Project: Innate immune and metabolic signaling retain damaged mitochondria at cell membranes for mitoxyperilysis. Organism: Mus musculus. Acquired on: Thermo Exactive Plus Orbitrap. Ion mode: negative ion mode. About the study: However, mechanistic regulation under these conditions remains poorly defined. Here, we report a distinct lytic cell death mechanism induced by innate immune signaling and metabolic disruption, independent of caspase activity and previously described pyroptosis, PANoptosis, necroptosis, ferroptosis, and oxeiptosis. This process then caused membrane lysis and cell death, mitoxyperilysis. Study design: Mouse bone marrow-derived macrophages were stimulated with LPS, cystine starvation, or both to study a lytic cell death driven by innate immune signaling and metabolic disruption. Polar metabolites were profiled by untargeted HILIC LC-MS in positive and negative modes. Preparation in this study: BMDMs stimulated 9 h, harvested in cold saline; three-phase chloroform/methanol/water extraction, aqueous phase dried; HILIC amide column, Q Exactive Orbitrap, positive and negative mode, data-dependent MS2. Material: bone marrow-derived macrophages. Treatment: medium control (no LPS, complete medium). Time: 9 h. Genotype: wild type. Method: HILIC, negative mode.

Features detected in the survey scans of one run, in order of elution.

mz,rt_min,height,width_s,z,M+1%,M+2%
208.061,13.00,6.6e4,20,-,-,-
293.066,13.00,5.0e4,20,-,-,-
694.669,13.00,4.0e4,17,-,-,-
293.114,13.04,1.8e5,12,-,-,-
192.034,13.04,6.9e4,34,-,-,-
127.897,13.04,6.5e4,111,-,-,-
144.030,13.04,3.1e4,36,-,-,-
152.884,13.04,3.0e4,20,-,-,-
836.015,13.04,2.9e4,20,-,-,-
184.944,13.04,2.6e4,20,-,-,-
130.051,13.08,6.9e5,20,1,3,-
275.103,13.08,5.1e4,12,-,-,-
499.307,13.12,1.6e5,10,-,-,-
135.030,13.12,9.4e4,48,-,-,-
198.954,13.12,5.1e4,53,-,-,-
216.088,13.16,7.2e4,41,-,-,-
243.171,13.20,8.3e5,12,1,10,-
262.060,13.20,1.7e5,27,1,10,35
339.078,13.20,6.3e4,12,-,-,-
307.097,13.20,3.6e4,17,-,-,-
840.008,13.20,3.0e4,22,-,-,-
89.969,13.24,1.2e5,82,-,-,-
136.034,13.24,6.8e4,10,-,-,-
295.112,13.24,5.7e4,22,-,-,-
174.077,13.24,5.6e4,19,-,-,-
279.148,13.24,5.5e4,12,-,-,-
91.633,13.24,5.1e4,10,-,-,-
108.020,13.24,5.0e4,26,-,-,-
134.023,13.24,4.8e4,10,-,-,-
144.046,13.24,3.6e4,17,-,-,-
266.958,13.24,3.5e4,26,-,-,-
783.674,13.24,3.5e4,10,-,-,-
783.009,13.24,3.0e4,27,-,-,-
127.870,13.24,2.9e4,27,-,-,-
267.027,13.24,2.9e4,12,-,-,-
498.342,13.24,2.9e4,10,-,-,-
213.150,13.24,2.7e4,22,-,-,-
283.068,13.28,1.2e5,24,-,-,-
134.884,13.28,1.1e5,24,-,-,-
306.044,13.28,5.0e4,29,-,-,-
125.873,13.28,4.8e4,17,-,-,-
365.091,13.28,4.4e4,19,-,-,-
836.679,13.28,4.2e4,12,-,-,-
366.159,13.28,3.3e4,19,-,-,-
838.676,13.28,3.1e4,24,-,-,-
129.870,13.28,3.1e4,17,-,-,-
215.033,13.32,9.6e4,31,-,-,-
263.140,13.32,6.7e4,29,-,-,-
353.049,13.32,3.8e4,26,-,-,-
464.301,13.32,3.4e4,10,-,-,-
134.074,13.32,2.8e4,12,-,-,-
291.102,13.36,9.2e4,17,-,-,-
482.254,13.36,6.1e4,19,1,39,-
312.094,13.36,6.0e4,12,-,-,-
217.030,13.36,4.8e4,19,-,-,-
296.079,13.36,2.8e4,12,-,-,-
159.905,13.36,2.7e4,22,-,-,-
298.070,13.40,6.5e5,14,1,9,33
262.093,13.40,6.9e4,14,-,-,-
244.083,13.40,5.4e4,14,-,-,-
134.023,13.40,4.5e4,14,-,-,-
234.976,13.40,3.6e4,17,-,-,-
355.984,13.40,2.9e4,19,-,-,-
139.985,13.44,4.5e5,22,-,-,-
270.081,13.44,6.9e4,29,-,-,-
748.928,13.44,5.0e4,10,2,76,-
314.208,13.44,4.7e4,14,-,-,-
267.028,13.44,4.2e4,12,-,-,-
141.980,13.44,3.7e4,10,-,-,-
470.254,13.44,3.6e4,19,-,-,-
267.116,13.44,3.2e4,19,-,-,-
154.947,13.44,2.8e4,19,-,-,-
482.756,13.48,3.5e4,19,2,69,-
836.013,13.48,2.8e4,17,-,-,-
166.834,13.52,9.2e5,17,-,-,-
130.051,13.52,3.2e5,14,-,-,-
749.936,13.52,2.8e5,14,2,62,-
279.102,13.52,2.5e5,10,-,-,-
736.927,13.52,2.3e5,19,2,74,-
269.080,13.52,1.4e5,29,-,-,-
190.054,13.52,1.3e5,48,-,-,-
224.060,13.52,8.1e4,10,-,-,-
232.924,13.52,7.4e4,29,-,-,-
286.912,13.52,5.1e4,19,-,-,-
67.302,13.52,3.8e4,19,-,-,-
169.834,13.52,3.5e4,48,-,-,-
268.071,13.56,8.3e5,29,1,10,-
148.864,13.56,2.8e5,34,-,-,-
304.047,13.56,1.4e5,29,-,-,-
735.919,13.56,1.2e5,14,2,70,-
708.895,13.56,1.1e5,17,2,46,-
88.040,13.56,7.8e4,12,-,-,-
722.910,13.56,6.4e4,10,2,74,-
128.035,13.56,4.1e4,12,-,-,-
307.051,13.56,3.8e4,24,-,-,-
330.481,13.56,3.6e4,19,-,-,-
112.986,13.56,2.9e4,29,-,-,-
290.088,13.60,1.0e5,17,-,-,-
676.892,13.60,7.6e4,12,2,90,-
154.934,13.60,5.2e4,22,-,-,-
150.861,13.60,3.7e4,14,-,-,-
131.071,13.60,2.9e4,12,-,-,-
125.873,13.64,6.2e4,17,-,-,-
706.902,13.64,5.9e4,12,2,124,-
127.870,13.64,4.4e4,14,-,-,-
73.029,13.68,2.2e5,12,-,-,-
751.446,13.68,6.5e4,29,2,81,-
397.245,13.68,4.9e4,17,-,-,-
759.441,13.68,3.4e4,22,-,-,-
680.864,13.68,2.7e4,10,-,-,-
183.016,13.72,4.4e5,17,-,-,-
127.873,13.72,7.3e4,10,-,-,-
201.026,13.72,4.6e4,22,-,-,-
162.783,13.72,4.6e4,12,-,-,-
447.192,13.72,4.3e4,10,-,-,-
173.004,13.72,4.2e4,17,-,-,-
140.010,13.72,2.7e4,12,-,-,-
327.135,13.76,7.5e5,14,1,23,-
155.911,13.76,2.6e5,12,-,-,-
198.090,13.76,2.0e5,10,-,-,-
157.908,13.76,1.8e5,12,-,-,-
255.822,13.76,1.2e5,19,-,-,-
162.817,13.76,1.1e5,12,-,-,-
160.862,13.76,7.5e4,19,-,-,-
154.934,13.76,7.1e4,24,-,-,-
259.816,13.76,6.8e4,10,-,-,-
176.981,13.76,6.7e4,60,-,-,-
221.842,13.76,6.3e4,10,-,-,-
164.815,13.76,5.6e4,10,-,-,-
108.920,13.76,5.4e4,38,-,-,-
160.787,13.76,5.3e4,10,-,-,-
363.112,13.76,5.3e4,12,-,-,-
171.066,13.76,4.7e4,24,-,-,-
219.845,13.76,4.5e4,22,-,-,-
499.306,13.76,4.2e4,12,-,-,-
221.800,13.76,4.1e4,17,-,-,-
138.020,13.76,4.1e4,34,-,-,-
187.884,13.76,2.9e4,12,-,-,-
210.931,13.80,1.4e5,55,-,-,-
125.873,13.80,1.3e5,14,-,-,-
257.819,13.80,1.0e5,34,-,-,-
152.937,13.80,9.6e4,50,-,-,-
193.816,13.80,8.7e4,26,-,-,-
128.999,13.80,8.0e4,10,-,-,-
307.097,13.80,6.3e4,14,-,-,-
188.884,13.80,5.1e4,31,-,-,-
302.066,13.80,4.8e4,12,-,-,-
265.086,13.80,4.2e4,10,-,-,-
193.815,13.80,3.9e4,29,-,-,-
70.946,13.84,6.1e5,97,-,-,-
72.943,13.84,4.9e5,148,-,-,-
150.042,13.84,6.5e4,29,-,-,-
166.018,13.84,4.5e4,26,-,-,-
366.146,13.84,3.8e4,14,-,-,-
212.927,13.84,3.1e4,19,-,-,-
164.893,13.84,2.8e4,19,-,-,-
261.128,13.88,9.0e4,41,-,-,-
217.003,13.88,6.6e4,53,-,-,-
150.042,13.88,6.1e4,17,-,-,-
113.061,13.88,4.0e4,22,-,-,-
402.123,13.88,3.9e4,10,-,-,-
232.975,13.92,1.5e5,43,-,-,-
197.973,13.92,9.8e4,36,-,-,-
269.054,13.92,5.2e4,36,-,-,-
462.988,13.92,4.4e4,24,-,-,-
231.978,13.92,4.2e4,14,-,-,-
751.946,13.92,3.9e4,17,-,-,-
459.239,13.92,3.8e4,17,-,-,-
391.978,13.92,3.7e4,26,-,-,-
223.798,13.92,3.3e4,22,-,-,-
330.481,13.92,2.7e4,19,-,-,-
87.972,13.96,2.9e5,40,-,-,-
89.970,13.96,1.9e5,88,-,-,-
193.979,13.96,1.4e5,31,-,-,-
850.961,13.96,1.2e5,12,2,101,-
133.887,13.96,1.2e5,69,-,-,-
263.140,13.96,6.9e4,10,-,-,-
106.923,13.96,5.2e4,26,-,-,-
696.001,13.96,4.9e4,10,-,-,-
234.976,13.96,3.7e4,36,-,-,-
137.024,13.96,3.4e4,29,-,-,-
702.877,14.00,1.8e5,10,2,74,-
837.953,14.00,1.8e5,12,2,94,-
837.345,14.00,7.2e4,24,-,-,-
150.860,14.00,5.3e4,17,-,-,-
294.154,14.00,5.2e4,12,-,-,-
329.483,14.00,5.0e4,24,-,-,-
845.963,14.00,3.8e4,17,-,-,-
198.808,14.00,3.7e4,29,-,-,-
678.332,14.00,3.2e4,17,-,-,-
163.040,14.00,2.7e4,17,-,-,-
851.968,14.04,4.3e5,17,2,83,-
236.079,14.04,7.8e4,10,-,-,-
192.959,14.04,7.4e4,38,-,-,-
730.005,14.04,5.7e4,19,-,-,-
704.379,14.04,5.2e4,7,-,-,-
836.014,14.04,3.7e4,19,-,-,-
140.976,14.08,3.9e5,69,-,-,-
142.973,14.08,3.3e5,114,-,-,-
838.960,14.08,2.9e5,21,2,102,-
125.873,14.08,1.7e5,19,-,-,-
810.928,14.08,1.5e5,14,1,70,-
144.970,14.08,1.5e5,22,-,-,-
824.943,14.08,1.0e5,12,2,115,-
127.870,14.08,9.9e4,24,-,-,-
125.946,14.08,7.8e4,19,-,-,-
227.067,14.08,7.3e4,26,-,-,-
695.335,14.08,4.9e4,21,-,-,-
143.035,14.08,4.6e4,38,-,-,-
190.879,14.08,4.5e4,7,-,-,-
513.154,14.12,1.0e5,12,-,-,-
207.934,14.12,6.8e4,43,-,-,-
127.873,14.16,1.6e5,19,-,-,-
241.056,14.16,1.6e5,14,-,-,-
215.010,14.16,1.2e5,290,-,-,-
332.952,14.16,9.9e4,14,-,-,-
150.861,14.16,8.3e4,14,-,-,-
170.911,14.16,7.1e4,36,-,-,-
170.911,14.16,6.1e4,35,-,-,-
148.864,14.20,8.1e5,36,-,-,-
229.156,14.20,6.7e5,9,-,-,-
239.059,14.20,3.6e5,14,-,-,-
227.103,14.20,1.8e5,9,-,-,-
330.955,14.20,1.3e5,14,-,-,-
202.046,14.20,1.2e5,21,-,-,-
312.983,14.20,7.4e4,12,-,-,-
838.011,14.20,6.8e4,33,-,-,-
255.968,14.20,6.4e4,14,-,-,-
129.868,14.20,6.2e4,14,-,-,-
314.980,14.20,3.1e4,17,-,-,-
70.946,14.24,5.5e5,28,-,-,-
200.048,14.24,4.0e5,14,-,-,-
295.937,14.24,3.3e5,19,-,-,-
829.954,14.24,3.3e5,14,2,101,-
196.028,14.24,1.4e5,14,-,-,-
315.989,14.24,1.3e5,14,-,-,-
172.830,14.24,1.2e5,17,-,-,-
160.865,14.24,1.2e5,24,-,-,-
164.782,14.24,9.7e4,28,-,-,-
242.078,14.24,9.6e4,12,-,-,-
129.869,14.24,9.6e4,14,-,-,-
828.946,14.24,9.4e4,12,-,-,-
162.796,14.24,6.7e4,31,-,-,-
293.175,14.24,4.0e4,45,-,-,-
816.946,14.28,9.2e5,12,2,95,-
823.954,14.28,2.2e5,16,-,-,-
195.976,14.28,1.8e5,89,-,-,-
172.827,14.28,1.1e5,16,-,-,-
160.801,14.28,7.4e4,35,-,-,-
162.864,14.28,7.3e4,26,-,-,-
160.883,14.28,6.0e4,42,-,-,-
167.835,14.32,9.8e5,28,-,-,-
166.018,14.32,6.0e5,26,-,-,-
261.055,14.32,4.4e5,26,-,-,-
125.873,14.32,3.0e5,16,-,-,-
138.860,14.32,2.9e5,110,-,-,-
190.054,14.32,2.8e5,21,-,-,-
127.873,14.32,2.4e5,19,-,-,-
160.896,14.32,2.1e5,28,-,-,-
162.894,14.32,2.0e5,31,-,-,-
183.890,14.32,1.8e5,24,-,-,-
187.038,14.32,1.7e5,19,-,-,-
189.035,14.32,1.1e5,16,-,-,-
182.032,14.32,1.0e5,21,-,-,-
131.866,14.32,9.8e4,21,-,-,-
164.874,14.32,9.6e4,31,-,-,-
162.782,14.32,9.3e4,16,-,-,-
162.881,14.32,8.7e4,24,-,-,-
160.785,14.32,8.6e4,21,-,-,-
297.934,14.32,4.2e4,14,-,-,-
162.808,14.32,4.0e4,52,-,-,-
789.923,14.36,9.4e5,12,2,62,-
293.150,14.36,5.4e5,12,-,-,-
803.939,14.36,4.8e5,14,2,127,-
162.862,14.36,2.3e5,35,-,-,-
160.820,14.36,1.9e5,19,-,-,-
160.863,14.36,1.9e5,28,-,-,-
129.870,14.36,1.6e5,16,-,-,-
164.860,14.36,1.2e5,19,-,-,-
91.633,14.36,9.3e4,21,-,-,-
160.868,14.36,8.6e4,28,-,-,-
160.806,14.36,6.0e4,31,-,-,-
162.867,14.36,5.5e4,38,-,-,-
158.916,14.36,5.5e4,40,-,-,-
113.024,14.36,3.9e4,52,-,-,-
127.867,14.36,3.2e4,43,-,-,-
259.957,14.39,5.9e5,14,-,-,-
170.832,14.39,5.6e5,28,-,-,-
261.953,14.39,3.1e5,12,-,-,-
824.455,14.39,2.4e5,19,2,50,-
160.788,14.39,1.9e5,19,-,-,-
172.829,14.39,1.6e5,24,-,-,-
162.896,14.39,1.5e5,12,-,-,-
166.984,14.39,1.1e5,21,-,-,-
164.893,14.39,1.1e5,26,-,-,-
221.984,14.39,1.1e5,9,-,-,-
162.803,14.39,9.5e4,31,-,-,-
162.870,14.39,8.4e4,31,-,-,-
243.062,14.43,5.1e5,19,-,-,-
335.050,14.43,3.4e5,9,-,-,-
169.832,14.43,2.4e5,31,-,-,-
127.870,14.43,2.4e5,24,-,-,-
290.088,14.43,1.6e5,21,-,-,-
403.114,14.43,1.2e5,16,-,-,-
83.025,14.43,3.9e4,38,-,-,-
125.873,14.47,3.9e5,14,-,-,-
201.802,14.47,2.0e5,69,-,-,-
162.817,14.47,1.8e5,24,-,-,-
160.821,14.47,1.7e5,21,-,-,-
160.864,14.47,1.4e5,21,-,-,-
164.814,14.47,1.0e5,28,-,-,-
103.040,14.47,8.6e4,38,-,-,-
784.912,14.47,8.0e4,12,-,-,-
160.872,14.47,7.4e4,12,-,-,-
125.869,14.47,7.4e4,26,-,-,-
166.910,14.47,7.1e4,26,-,-,-
87.045,14.47,3.1e4,14,-,-,-
833.971,14.51,7.8e4,16,-,-,-
307.112,14.55,7.5e5,19,1,15,-
856.421,14.55,1.2e5,9,-,-,-
123.949,14.55,8.2e4,14,-,-,-
190.880,14.55,6.8e4,19,-,-,-
137.024,14.55,5.9e4,21,-,-,-
60.017,14.59,3.2e4,19,-,-,-
114.894,14.63,6.4e5,12,-,-,-
132.946,14.63,5.0e5,12,-,-,-
784.285,14.63,3.1e5,9,-,-,-
712.348,14.63,2.6e5,9,-,-,-
852.227,14.63,1.5e5,9,-,-,-
892.887,14.63,1.2e5,14,-,-,-
294.732,14.63,7.6e4,16,-,-,-
127.040,14.63,3.2e4,19,-,-,-
338.689,14.67,9.2e5,12,-,-,-
628.429,14.67,8.5e5,9,-,-,-
634.421,14.67,8.2e5,9,-,-,-
412.621,14.67,6.8e5,12,-,-,-
702.362,14.67,6.5e5,9,-,-,-
780.290,14.67,6.2e5,9,1,26,71
552.497,14.67,5.6e5,9,-,-,-
710.351,14.67,5.3e5,9,-,-,-
562.485,14.67,5.1e5,12,-,-,-
778.293,14.67,3.8e5,9,-,-,-
488.551,14.67,3.6e5,9,-,-,-
626.432,14.67,2.5e5,7,-,-,-
856.221,14.67,2.4e5,9,-,-,-
854.224,14.67,2.1e5,14,-,-,-
188.826,14.67,2.1e5,12,-,-,-
340.686,14.67,1.7e5,7,-,-,-
818.256,14.67,1.4e5,12,-,-,-
817.257,14.67,1.1e5,9,-,-,-
564.482,14.67,1.0e5,9,-,-,-
783.905,14.67,7.8e4,19,2,148,-
107.808,14.67,5.0e4,9,-,-,-
106.923,14.67,3.6e4,28,-,-,-
850.842,14.71,1.6e5,7,-,-,-
162.784,14.71,1.2e5,19,-,-,-
868.932,14.71,1.1e5,14,-,-,-
60.017,14.71,1.1e5,19,-,-,-
257.960,14.75,5.7e5,14,-,-,-
812.873,14.75,2.6e5,9,-,-,-
227.140,14.75,2.2e5,12,-,-,-
127.870,14.75,2.1e5,21,-,-,-
160.788,14.75,1.5e5,12,-,-,-
261.953,14.75,1.4e5,9,-,-,-
160.821,14.75,9.5e4,33,-,-,-
211.061,14.75,3.6e4,21,-,-,-
167.835,14.78,5.2e5,12,-,-,-
162.785,14.78,2.0e5,42,-,-,-
172.829,14.78,1.3e5,9,-,-,-
116.035,14.78,1.3e5,14,-,-,-
131.890,14.78,1.1e5,16,-,-,-
73.029,14.78,9.8e4,14,-,-,-
74.940,14.78,9.4e4,9,-,-,-
160.869,14.78,8.7e4,9,-,-,-
221.984,14.78,8.6e4,9,-,-,-
162.898,14.78,8.3e4,9,-,-,-
179.056,14.78,4.5e4,14,-,-,-
158.917,14.78,4.4e4,9,-,-,-
160.900,14.78,4.2e4,19,-,-,-
158.882,14.78,4.0e4,28,-,-,-
112.986,14.78,3.3e4,57,-,-,-
817.954,14.82,6.3e5,9,-,-,-
282.084,14.82,4.2e5,7,-,-,-
318.061,14.82,3.0e5,9,-,-,-
127.873,14.82,2.2e5,16,-,-,-
131.035,14.82,2.1e5,31,-,-,-
129.056,14.82,1.8e5,16,-,-,-
159.066,14.82,1.8e5,14,-,-,-
187.097,14.82,1.8e5,12,-,-,-
819.455,14.82,1.7e5,9,-,-,-
173.082,14.82,1.4e5,14,-,-,-
119.035,14.82,1.4e5,9,-,-,-
157.051,14.82,1.4e5,12,-,-,-
193.979,14.82,1.3e5,14,-,-,-
98.025,14.82,1.2e5,19,-,-,-
88.004,14.82,1.1e5,12,-,-,-
164.781,14.82,9.7e4,12,-,-,-
210.931,14.82,8.9e4,7,-,-,-
162.809,14.82,8.2e4,12,-,-,-
91.967,14.82,3.7e4,21,-,-,-
